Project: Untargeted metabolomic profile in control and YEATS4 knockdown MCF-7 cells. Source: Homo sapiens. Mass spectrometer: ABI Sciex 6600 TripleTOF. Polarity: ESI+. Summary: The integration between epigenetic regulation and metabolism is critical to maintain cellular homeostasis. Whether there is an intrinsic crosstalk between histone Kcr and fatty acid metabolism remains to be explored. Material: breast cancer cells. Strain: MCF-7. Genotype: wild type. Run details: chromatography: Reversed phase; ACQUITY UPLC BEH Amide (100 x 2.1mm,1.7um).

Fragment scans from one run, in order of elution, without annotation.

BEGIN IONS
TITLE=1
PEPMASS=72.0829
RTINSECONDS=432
41.0281 17
42.0352 100
42.3575 20
44.0525 17
45.8207 20
46.1400 20
46.9126 17
47.9054 17
48.5554 20
53.9855 17
55.0574 17
55.8119 17
56.0526 20
56.2832 17
57.0598 20
57.1670 17
57.5427 17
59.9838 17
60.2846 20
60.7887 17
62.4323 17
72.0822 20
END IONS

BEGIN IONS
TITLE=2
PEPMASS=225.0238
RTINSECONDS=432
42.0325 3
55.0241 3
56.0515 16
58.0674 3
60.9982 3
63.9067 3
66.0397 3
69.0203 3
70.0645 20
74.0172 3
83.0004 10
88.0241 23
89.0343 7
90.0197 100
96.0828 58
97.0301 7
98.9891 7
111.0102 7
135.0366 7
136.0265 22
197.0985 7
208.1949 7
END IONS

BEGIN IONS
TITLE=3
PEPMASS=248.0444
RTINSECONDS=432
42.0370 2
44.0497 2
56.0515 2
57.0587 2
69.0355 2
70.0657 9
72.0834 100
90.0210 2
97.0301 2
98.9877 4
136.0675 6
137.0709 4
177.0607 2
END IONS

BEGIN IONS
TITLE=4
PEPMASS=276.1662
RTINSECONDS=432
56.0462 4
69.0542 4
70.0669 4
72.0822 17
83.0503 4
84.0820 100
85.0681 9
87.0406 4
96.0497 4
97.0343 4
100.0883 9
102.0621 13
111.0754 4
112.0774 4
113.9929 4
129.1032 32
130.0935 13
147.1192 13
148.0908 9
157.0981 9
234.2021 9
240.1410 9
END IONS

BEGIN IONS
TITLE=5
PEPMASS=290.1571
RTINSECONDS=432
44.0488 13
60.0590 13
70.0669 100
72.0822 82
76.0453 7
80.0289 7
98.0127 7
112.0908 20
114.0574 7
116.0760 26
120.9734 7
126.0539 13
130.0967 13
156.0659 13
170.0624 26
175.1230 44
187.0607 13
215.0640 13
230.1208 13
231.1046 13
273.1409 13
290.1583 26
END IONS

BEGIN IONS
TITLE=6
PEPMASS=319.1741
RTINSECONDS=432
70.0669 17
84.0807 51
88.0399 11
98.0656 22
108.0495 17
109.0320 11
110.0705 11
112.0789 6
126.0571 100
127.0658 11
129.1080 22
130.0935 22
138.0583 17
144.0754 17
145.0690 11
147.1192 11
150.0641 22
168.0725 59
186.0817 11
204.1369 17
206.0267 62
248.0385 28
END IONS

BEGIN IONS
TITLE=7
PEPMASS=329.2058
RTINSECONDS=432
43.0315 9
60.0579 9
70.0669 83
98.9863 100
112.0878 14
114.1040 18
115.0894 18
116.0775 14
126.0571 9
127.0895 61
130.1015 14
137.0742 9
140.0869 14
147.1158 9
155.0895 18
158.1003 23
175.1230 93
215.1259 18
255.1629 18
276.1593 14
312.1805 18
329.2047 63
END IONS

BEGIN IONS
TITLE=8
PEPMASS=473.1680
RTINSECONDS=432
47.0532 3
70.0669 6
88.8832 3
94.0030 3
98.9905 6
112.0581 3
123.0566 15
143.0364 6
147.1090 3
172.8134 3
175.1156 3
180.1276 3
193.9758 3
209.0718 6
226.1197 6
243.1032 33
253.0458 15
312.1333 6
353.1241 18
358.1357 56
456.1411 6
473.1748 100
END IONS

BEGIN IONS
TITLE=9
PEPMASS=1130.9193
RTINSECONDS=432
86.1004 23
201.1002 7
226.1281 17
227.1331 7
272.1755 80
273.1780 7
371.1617 14
389.1828 14
470.2415 72
471.2417 32
473.1565 14
488.2512 58
497.2858 66
498.3048 20
568.3348 100
569.3304 22
699.3858 18
700.4008 10
813.4681 10
927.4996 10
1128.4998 10
1130.9325 14
END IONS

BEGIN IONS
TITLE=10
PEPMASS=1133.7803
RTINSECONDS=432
226.1323 10
272.1685 100
273.1757 14
371.1807 8
389.1772 10
470.2446 42
471.2447 8
488.2512 35
489.2578 10
497.2952 64
498.3080 12
568.3248 68
569.3270 20
570.3267 8
699.3746 12
927.5038 8
1128.9200 8
1131.1924 45
1131.3579 89
1131.4808 43
1131.6226 43
1131.7739 10
END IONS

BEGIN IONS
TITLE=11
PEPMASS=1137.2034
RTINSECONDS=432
272.1685 41
273.1827 15
389.1911 10
470.2415 24
488.2543 19
489.2641 10
495.7482 10
497.2826 34
568.3248 43
569.3471 15
699.3784 15
1131.2019 15
1131.3295 19
1131.4996 15
1131.6415 24
1134.0492 19
1134.1959 59
1134.3521 19
1134.6313 24
1134.7687 19
1134.9106 15
1137.1891 100
END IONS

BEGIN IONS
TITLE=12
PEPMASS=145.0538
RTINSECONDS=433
41.9651 4
44.0385 5
46.0379 4
47.9054 4
48.9302 4
49.0473 4
54.0165 4
55.0564 4
55.9158 4
58.0749 4
62.0044 4
62.9308 100
63.9381 9
72.0822 5
81.0467 5
87.0419 5
102.9970 5
103.9606 14
120.8342 5
121.8700 5
127.1529 5
131.9677 14
END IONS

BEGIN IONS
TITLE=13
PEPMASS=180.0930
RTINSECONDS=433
41.0380 19
42.0352 19
43.0186 16
45.0336 56
56.9664 100
57.0714 38
68.0245 19
69.0121 19
70.0680 38
84.0819 19
85.0305 38
91.0024 38
92.0861 19
105.0323 19
106.0676 38
110.0616 19
121.0893 19
131.9644 19
134.1106 19
135.0709 19
136.1756 19
137.0923 19
END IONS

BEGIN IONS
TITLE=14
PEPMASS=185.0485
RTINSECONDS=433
45.0317 5
56.0494 5
59.0698 9
60.0818 5
69.0039 5
71.0585 5
72.0774 14
83.0004 5
83.9995 5
86.0991 5
87.1022 100
96.0469 5
97.0785 5
98.9876 38
99.9941 5
101.9599 5
102.9728 19
105.1159 9
111.0576 5
112.0476 5
125.0036 14
126.0128 14
END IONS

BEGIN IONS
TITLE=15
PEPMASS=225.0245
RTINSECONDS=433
44.0506 14
56.0546 5
58.0513 5
59.0525 5
67.0808 5
68.0500 5
70.0669 24
72.0762 5
81.0593 9
83.0042 9
88.0241 29
89.0263 9
90.0196 98
96.0814 100
98.9862 14
101.0113 9
111.0961 9
124.0313 9
134.0357 9
136.0248 39
139.1254 14
208.1928 9
END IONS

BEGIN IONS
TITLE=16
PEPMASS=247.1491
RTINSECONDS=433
44.0525 2
55.0543 4
56.0494 4
57.0353 4
70.0657 40
72.0834 2
82.0671 2
84.0472 7
90.0210 4
94.0438 4
96.0841 4
115.0909 4
116.0730 9
119.0443 4
132.0791 4
136.0641 100
148.0651 9
149.0758 5
174.0831 5
190.0847 5
202.1278 5
230.0781 5
END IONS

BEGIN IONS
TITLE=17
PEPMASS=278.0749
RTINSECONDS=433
43.0195 1
61.0300 5
69.0343 7
71.0502 2
73.0291 2
76.0207 1
80.9746 9
83.0170 1
84.0459 3
85.0305 48
87.0484 2
91.0386 1
97.0287 25
98.9862 100
102.0593 2
109.0320 8
115.0411 3
116.0139 7
122.0640 2
127.0404 10
130.0518 2
145.0537 8
END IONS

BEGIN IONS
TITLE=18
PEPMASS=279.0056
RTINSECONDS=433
41.0389 2
43.0186 1
57.0714 15
69.0343 1
81.0340 2
84.0819 2
85.0292 4
86.0339 1
97.0315 2
98.0363 1
98.9862 18
114.0574 1
117.9291 1
121.0321 2
127.0420 1
129.9285 2
130.0518 2
145.9624 2
149.0277 100
173.0536 2
177.9500 3
201.0523 14
END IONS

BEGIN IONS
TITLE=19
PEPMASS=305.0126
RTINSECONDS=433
57.0725 13
70.0645 19
72.0798 13
84.0472 19
88.0425 13
110.0557 6
121.0382 6
124.0783 13
124.9424 25
126.0412 6
142.9524 100
145.9539 13
148.0685 13
149.0294 47
150.0640 13
156.0799 19
158.0313 13
201.0503 13
203.1121 13
261.1488 13
270.1043 19
279.1027 13
END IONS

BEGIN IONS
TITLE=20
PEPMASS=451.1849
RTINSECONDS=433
72.0834 7
84.0459 14
85.1148 7
101.0749 7
126.0586 100
131.0442 7
133.0629 7
134.0276 7
136.0691 14
138.0599 14
141.0967 7
142.9524 14
152.8747 7
165.0742 14
167.0864 7
168.0670 7
204.0887 29
213.0510 14
230.0824 14
231.0661 21
248.0982 14
313.1247 14
END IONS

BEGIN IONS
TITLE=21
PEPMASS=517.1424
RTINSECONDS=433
70.0680 2
72.0810 3
92.0807 2
97.0356 2
116.0578 2
120.0815 2
126.0555 2
129.1080 2
136.0658 91
151.0228 2
170.0624 31
173.1516 2
179.0578 2
186.0855 2
204.0907 2
210.1134 2
216.0895 2
227.1118 2
231.0576 2
254.0864 2
348.0821 100
500.1856 3
END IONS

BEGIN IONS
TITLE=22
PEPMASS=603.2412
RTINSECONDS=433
62.0155 11
118.8940 22
136.0658 45
144.8727 11
147.0800 33
170.0697 11
177.1392 11
259.1042 22
278.9220 33
291.1357 22
309.1436 22
327.1373 100
345.1386 22
348.0847 56
357.2293 22
359.2136 22
375.1769 22
409.2697 22
434.4842 22
482.9460 22
517.2544 22
603.2467 83
END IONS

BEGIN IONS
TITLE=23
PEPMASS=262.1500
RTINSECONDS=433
45.9959 5
56.0504 5
67.0600 10
70.0703 10
71.0762 5
72.0821 10
78.9899 5
84.0818 100
86.0990 31
87.0339 5
98.9833 10
109.0392 5
130.0565 10
139.0921 5
142.0396 5
147.1156 5
157.8880 10
158.9565 10
166.9645 10
184.9730 95
202.9856 14
240.0840 10
END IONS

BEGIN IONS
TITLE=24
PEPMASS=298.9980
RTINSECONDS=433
57.9389 20
84.0831 20
86.0964 20
98.0223 20
113.9627 20
114.0708 20
118.9245 20
123.0580 20
136.0640 40
136.9326 100
137.0641 20
141.9424 20
147.0866 20
151.1020 40
152.0398 20
158.9440 20
172.9831 20
176.1005 20
184.9673 20
187.1219 20
198.0365 20
281.0757 40
END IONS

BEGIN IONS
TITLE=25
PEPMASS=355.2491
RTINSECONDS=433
45.0533 7
56.9833 7
65.0735 7
70.0644 7
72.0833 7
84.0844 100
97.0286 15
99.0364 7
110.0718 7
112.0564 7
130.0501 7
134.0258 7
136.0197 7
136.9309 7
137.0625 7
155.0717 7
163.0507 15
170.0512 7
177.9423 7
194.0676 7
226.9188 7
355.2527 15
END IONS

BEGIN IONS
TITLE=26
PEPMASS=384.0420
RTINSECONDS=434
43.0545 4
46.0655 9
56.9514 4
70.0691 4
84.0870 4
86.9041 4
89.8982 4
97.0327 13
112.0505 100
113.0509 4
123.0611 9
126.0537 4
126.9420 4
130.0517 4
136.0656 18
139.9786 9
172.0252 18
204.0904 9
234.1072 9
254.9829 9
265.0030 9
270.0092 31
END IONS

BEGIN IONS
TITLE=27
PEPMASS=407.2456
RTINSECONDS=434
59.9087 12
70.0691 49
81.0440 12
116.0728 25
123.0642 12
126.0584 49
136.0607 12
147.0832 12
150.9000 12
167.1352 25
195.1183 37
199.0881 12
210.1478 12
213.1307 100
232.0924 12
233.0118 25
247.9363 12
282.3495 12
283.0513 12
286.9279 12
287.3256 12
310.1819 85
END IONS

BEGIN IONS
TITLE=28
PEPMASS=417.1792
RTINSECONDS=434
47.0696 25
70.0656 100
77.8884 12
84.0458 25
85.0913 12
94.1173 12
106.0587 12
112.0534 12
116.0743 12
122.0390 12
127.0941 25
129.1030 12
137.0806 25
147.1190 12
155.0857 62
170.0640 12
173.0941 12
175.0558 12
180.0595 12
213.1328 25
245.0899 25
284.1352 37
END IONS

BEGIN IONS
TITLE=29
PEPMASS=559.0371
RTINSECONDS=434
41.0280 14
70.0703 14
137.0411 14
167.0643 14
174.9145 14
178.2292 14
180.1066 14
212.0468 14
234.9142 14
245.0789 14
247.1094 14
252.9180 14
298.1479 14
298.9955 100
312.1353 14
333.1505 14
335.8235 14
348.0869 29
355.9019 14
357.1332 14
396.9727 72
554.8294 29
END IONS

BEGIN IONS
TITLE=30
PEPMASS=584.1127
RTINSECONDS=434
88.0239 3
97.0313 10
112.0519 100
133.1097 3
165.0722 3
203.0818 3
210.0928 3
226.0770 3
235.1124 3
243.0502 3
245.0723 3
274.9807 3
277.0401 3
288.0312 5
293.6779 3
308.0988 5
324.0735 66
363.1018 5
405.0269 8
455.1025 5
492.1430 8
559.0515 5
END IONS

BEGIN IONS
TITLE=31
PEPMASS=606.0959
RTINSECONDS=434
74.0594 5
84.0586 5
97.0313 5
112.0549 15
134.0372 5
194.0382 5
221.9062 5
227.7771 5
262.1123 5
276.3061 5
302.1067 5
324.0710 15
328.0119 5
330.0743 5
344.9815 5
346.0552 100
383.1286 5
394.0575 5
400.1459 5
402.8718 5
444.0238 15
532.1356 10
END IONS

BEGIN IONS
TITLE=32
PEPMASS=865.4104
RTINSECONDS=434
72.0821 7
86.1016 4
136.0787 15
183.0818 4
185.2369 4
210.0948 4
268.0982 4
276.3201 4
287.6854 4
290.1411 11
304.3631 4
346.0500 11
346.1676 4
349.0971 4
360.3033 4
364.7479 4
379.8375 4
394.2054 4
405.7910 4
412.1801 4
418.2195 4
865.4169 100
END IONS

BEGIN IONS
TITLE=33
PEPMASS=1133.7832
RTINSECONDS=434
226.1278 27
272.1681 100
273.1799 11
297.1660 11
470.2530 37
488.2567 50
489.2509 16
497.3038 53
498.2915 27
499.2990 16
568.3306 84
569.3261 22
699.3884 27
865.4127 30
865.8965 22
927.5024 22
1128.9136 16
1131.2048 22
1131.3514 27
1131.4885 27
1131.6304 27
1131.7910 16
END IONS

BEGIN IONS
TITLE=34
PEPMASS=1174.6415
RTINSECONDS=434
178.0904 20
272.1866 20
308.0939 20
313.2114 20
321.6846 20
340.2005 20
470.2408 40
497.3069 40
568.3306 100
813.4628 40
1131.2096 40
1131.3325 40
1131.4885 40
1131.6445 60
1131.8053 40
1133.9197 40
1134.0475 60
1134.1989 40
1134.4923 40
1137.6519 40
1137.9174 40
1174.6512 80
END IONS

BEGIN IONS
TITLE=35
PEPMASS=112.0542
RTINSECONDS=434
40.9516 9
42.0379 9
43.0296 9
45.0685 8
46.0588 8
46.9097 8
47.0098 8
49.9649 8
52.0191 19
52.9507 8
54.0010 19
54.9886 9
58.0074 8
67.0324 28
68.0163 19
69.0495 19
70.0374 9
83.0618 19
94.0397 37
95.0263 100
108.9410 9
112.0551 19
END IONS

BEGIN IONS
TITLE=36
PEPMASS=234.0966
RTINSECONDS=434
41.0389 1
56.0504 11
57.0332 1
78.0324 1
80.0502 7
83.0388 4
84.0471 13
106.0314 4
111.0472 2
112.0461 1
123.0582 100
END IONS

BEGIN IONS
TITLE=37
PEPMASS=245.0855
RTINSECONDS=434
43.9453 4
51.0475 4
56.0536 4
56.9653 4
60.0480 4
68.0476 4
70.0668 19
70.8916 4
71.0703 4
74.0269 4
80.0515 15
83.0388 15
84.0510 19
102.9714 8
106.0328 8
112.0521 11
114.0379 8
123.0582 100
142.0414 19
156.0149 8
184.0722 8
200.0413 8
END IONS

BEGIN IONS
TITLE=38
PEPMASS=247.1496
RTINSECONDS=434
41.0389 2
56.0567 2
69.0483 4
70.0680 29
71.0715 2
84.0484 4
85.0875 4
94.0670 4
112.0446 4
115.0894 4
116.0760 8
119.0412 6
121.0800 4
131.0924 4
132.0823 4
136.0658 100
148.0668 8
149.0775 8
150.0623 6
174.0812 4
202.1258 8
230.0759 6
END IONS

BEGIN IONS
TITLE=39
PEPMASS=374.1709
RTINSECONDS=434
70.0668 81
84.0471 4
94.0425 2
95.0277 4
99.9815 2
112.0521 100
115.0939 2
116.0487 2
123.0582 2
124.0642 2
128.0800 2
129.0712 2
130.0550 4
134.0227 2
136.0658 4
140.0868 2
148.0651 2
199.1161 39
213.0961 4
227.1097 9
241.0957 5
259.1065 14
END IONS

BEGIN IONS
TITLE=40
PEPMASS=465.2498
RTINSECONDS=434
43.9108 8
70.0645 15
75.0680 8
112.0580 8
118.0863 8
126.0633 15
130.0134 8
138.0599 23
138.9083 8
144.1023 8
148.0634 8
157.1474 8
162.0296 8
168.0724 15
175.1230 15
176.0187 8
199.1141 15
204.0927 15
245.1254 15
261.1510 15
262.1604 68
465.2567 100
END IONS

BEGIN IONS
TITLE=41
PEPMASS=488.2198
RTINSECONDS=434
70.0645 100
85.8632 25
141.8271 25
148.0582 25
164.9352 25
175.1193 25
177.1186 25
179.0560 25
180.9188 25
184.0817 25
185.0918 25
190.0808 25
195.0793 25
203.8839 25
210.8638 25
212.1268 25
227.1097 25
324.1372 50
341.1529 75
401.1478 50
465.2476 50
471.2354 50
END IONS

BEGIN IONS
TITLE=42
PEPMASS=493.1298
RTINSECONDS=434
44.0198 4
44.9789 4
67.0911 4
70.0645 4
72.0845 11
81.0302 4
83.9621 4
97.0315 4
112.0521 32
114.0559 4
170.0642 100
178.9206 4
186.0605 4
200.1387 4
239.2836 4
260.0847 4
265.7084 4
270.9572 4
320.8034 4
324.0840 7
329.0873 4
488.2665 7
END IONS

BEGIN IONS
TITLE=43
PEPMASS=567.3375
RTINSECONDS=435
129.1064 8
133.1310 2
135.8773 4
136.0428 2
148.0617 2
170.0624 6
177.0382 6
195.1127 6
213.1290 10
231.0490 4
310.1921 100
337.2161 4
355.2160 11
385.0488 4
421.0990 6
434.2498 4
438.1036 4
438.2919 6
452.2653 4
549.3386 6
550.1789 4
567.3367 77
END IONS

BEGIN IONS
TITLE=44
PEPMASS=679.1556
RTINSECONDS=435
120.0646 16
123.0550 11
136.0641 60
221.1179 16
234.0860 11
235.0782 26
310.1847 21
316.1260 16
337.1981 11
348.0821 100
355.2081 11
374.1649 11
387.1614 21
387.3080 11
388.1769 11
428.0518 59
500.0913 64
539.0934 45
540.0793 53
567.3300 33
662.1234 44
679.1557 21
END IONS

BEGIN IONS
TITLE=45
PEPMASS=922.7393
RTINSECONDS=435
70.0680 23
169.0979 23
212.8357 12
220.2515 12
221.1054 12
235.0804 23
242.8139 12
268.1676 12
286.2193 12
302.9015 12
316.1160 12
348.0847 23
350.1855 100
351.2461 23
387.1614 23
389.1411 23
500.0976 23
539.0869 23
540.0597 23
596.2702 23
630.0262 23
750.4409 23
END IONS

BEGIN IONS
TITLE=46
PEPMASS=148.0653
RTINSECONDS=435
41.0407 7
45.0393 3
46.9954 3
50.9914 3
52.9118 3
54.0465 3
56.0515 22
56.9155 3
57.0534 10
58.0663 3
59.0828 3
60.0884 3
63.9224 3
64.9286 10
71.0171 7
74.0076 14
84.0459 100
85.0513 22
85.9258 3
102.0565 7
104.9273 3
106.9088 10
END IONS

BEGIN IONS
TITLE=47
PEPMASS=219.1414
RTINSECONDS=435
53.9298 8
56.0515 8
66.0500 8
76.9007 8
77.0474 8
84.0833 100
85.0306 8
86.0287 8
91.1151 8
98.9765 40
102.0608 8
110.0617 16
130.0888 16
134.0993 8
136.9328 7
138.0551 7
146.0661 8
156.0694 8
157.0454 8
173.0704 8
190.1023 8
203.9603 8
END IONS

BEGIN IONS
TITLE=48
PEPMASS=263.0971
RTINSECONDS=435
40.9624 4
56.0526 4
70.0293 13
74.0221 9
78.9863 4
84.0472 100
85.0876 9
87.0183 4
88.0413 13
97.0274 4
98.9877 9
102.0608 13
107.0643 4
111.0073 4
116.0397 9
130.0551 18
134.0521 18
136.0397 13
148.0669 9
184.9734 9
185.9744 22
203.9864 9
END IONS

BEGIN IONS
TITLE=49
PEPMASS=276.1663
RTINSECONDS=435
56.0515 4
84.0833 100
85.0876 3
102.0608 2
112.0775 2
129.1081 3
130.0888 3
147.1176 3
148.0618 2
150.0951 2
155.0896 2
195.1246 2
242.1161 2
258.1552 2
259.1361 3
END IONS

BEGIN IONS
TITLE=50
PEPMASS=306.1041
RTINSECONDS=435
70.0316 22
74.0076 7
76.0429 7
83.0619 5
84.0472 42
85.0409 7
88.0413 100
92.0174 5
98.0322 5
102.0565 36
130.0503 42
131.0475 38
136.0397 11
148.0669 26
164.0413 7
177.0383 9
179.0504 7
185.0575 29
186.0358 7
197.0651 9
228.0597 9
243.0529 9
END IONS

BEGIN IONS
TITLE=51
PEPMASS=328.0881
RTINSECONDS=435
67.0543 12
70.0669 12
93.0842 12
96.0442 12
98.9835 24
102.0565 12
124.0392 24
127.0674 12
128.0102 12
129.0745 12
131.0523 24
148.0686 24
149.1050 24
156.0343 37
170.0515 24
181.0664 24
199.0349 100
208.1443 24
209.1308 24
285.0770 24
292.1344 24
328.0864 24
END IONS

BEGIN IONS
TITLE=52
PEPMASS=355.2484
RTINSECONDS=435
72.0882 6
73.0483 6
82.0697 12
84.0820 100
95.9203 6
97.0537 6
102.0920 12
108.0467 6
110.0676 6
113.0317 6
130.0663 12
136.0643 6
138.0369 6
163.0474 12
170.0643 12
174.8647 6
182.0833 6
190.9986 6
204.0386 23
254.1470 12
287.9173 12
355.2507 12
END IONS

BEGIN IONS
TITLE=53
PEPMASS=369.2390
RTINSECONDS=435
70.0669 100
84.0807 50
87.8712 25
97.0288 25
98.0587 50
99.0660 25
105.0526 25
106.0879 25
112.0537 100
116.0640 25
117.9917 50
124.9393 25
130.0551 25
134.0342 25
142.9542 25
157.1123 50
170.0075 25
175.1231 25
194.1404 50
213.1373 75
272.1872 50
351.2332 50
END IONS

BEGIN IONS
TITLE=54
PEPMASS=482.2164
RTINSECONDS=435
80.0578 25
95.0113 25
110.0514 25
112.0552 50
126.0555 75
133.0630 100
150.0177 25
153.8529 25
167.8613 25
182.0625 25
186.0818 25
187.8266 25
198.0824 25
204.0928 75
213.1250 25
221.1202 25
223.0806 25
287.7075 25
312.9534 25
318.1209 25
336.1462 75
362.0267 50
END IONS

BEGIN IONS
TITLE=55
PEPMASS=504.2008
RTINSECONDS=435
70.0669 2
72.0810 2
77.0400 2
109.0570 2
113.0825 2
123.0099 2
129.1033 2
136.0724 2
169.0378 2
185.0977 2
206.8870 2
213.1353 2
216.8485 2
237.7709 2
289.1084 7
310.1825 7
358.1385 5
389.1802 11
407.2227 5
486.2877 5
487.1776 7
504.2015 100
END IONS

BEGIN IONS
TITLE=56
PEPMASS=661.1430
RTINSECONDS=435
123.0598 50
129.9702 25
136.0659 75
138.0319 25
203.1122 50
207.9132 25
219.0727 25
221.2059 25
227.0972 25
234.1033 50
247.1099 50
250.0480 25
277.1061 25
283.0235 25
295.7413 25
305.6768 50
309.2377 25
310.8660 25
389.1608 50
428.0550 100
504.2078 100
539.1003 75
END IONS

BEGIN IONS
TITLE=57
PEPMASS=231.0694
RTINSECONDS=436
54.0340 33
55.0533 33
70.0669 100
94.1079 33
98.9877 100
100.0532 33
116.0760 33
121.0213 33
139.0392 33
147.1465 67
150.0968 29
151.1247 29
153.1042 29
161.9170 29
167.9978 33
168.9774 29
170.8551 29
171.9517 29
173.0370 29
174.0720 29
175.1119 29
213.9978 67
END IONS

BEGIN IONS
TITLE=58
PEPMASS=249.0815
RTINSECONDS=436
43.0195 16
44.0516 11
46.0283 11
56.0515 5
57.0608 5
58.0267 5
67.0555 5
70.0316 64
71.0621 5
72.0822 42
73.0891 22
74.0245 47
88.0412 100
97.0495 11
98.0238 11
116.0382 16
124.0470 22
125.0398 11
126.0239 22
134.0488 22
143.0516 27
150.0262 16
END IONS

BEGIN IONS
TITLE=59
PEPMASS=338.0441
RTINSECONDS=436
40.9390 25
46.0627 25
59.0546 25
60.0470 50
67.0302 25
70.0281 50
78.9825 25
82.9428 25
83.0888 25
84.0459 25
88.0412 50
99.0604 25
101.0650 50
104.1097 25
108.0452 25
113.0585 25
117.0699 25
123.0691 25
126.0728 75
128.0403 25
138.0253 25
204.0385 100
END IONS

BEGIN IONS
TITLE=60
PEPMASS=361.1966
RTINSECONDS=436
60.0481 67
70.0645 100
84.0704 33
85.9648 33
109.9643 33
112.0506 33
113.9074 33
123.0613 33
124.0423 33
130.1015 33
136.0707 100
158.1038 67
159.0825 100
167.0446 100
175.1305 67
186.0376 67
187.0895 67
198.9516 100
227.1055 67
296.0941 100
315.1449 67
361.1981 100
END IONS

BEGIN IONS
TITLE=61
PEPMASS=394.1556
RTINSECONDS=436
70.0692 40
88.0373 40
89.0582 20
113.0615 40
116.0412 20
127.0420 20
134.0504 100
136.0675 40
147.0869 40
153.1929 20
158.0967 20
162.0207 20
175.1342 20
183.1125 20
189.1153 20
195.0578 20
213.1660 20
217.1010 20
220.1556 20
232.9886 20
359.1098 40
394.1613 40
END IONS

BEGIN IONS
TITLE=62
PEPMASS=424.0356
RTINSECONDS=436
60.0437 13
70.0692 100
106.0531 13
113.0795 13
115.0819 13
117.0745 40
119.0136 26
127.0848 13
130.0583 13
130.8834 13
130.9992 13
134.0406 26
136.0675 13
145.0791 13
149.0157 13
155.0860 13
162.8267 13
175.1212 13
182.0813 13
198.9536 40
352.2083 53
389.8513 26
END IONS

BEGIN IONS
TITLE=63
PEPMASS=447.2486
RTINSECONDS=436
52.0110 17
57.0714 33
71.0858 17
85.1031 33
97.0287 17
112.0551 33
115.0879 17
129.1064 33
130.0903 17
141.1067 17
149.0295 33
153.9574 17
158.0985 17
170.0423 17
175.1453 17
185.0823 17
199.1082 17
204.1429 17
209.1023 17
245.1365 33
429.2186 33
447.2463 100
END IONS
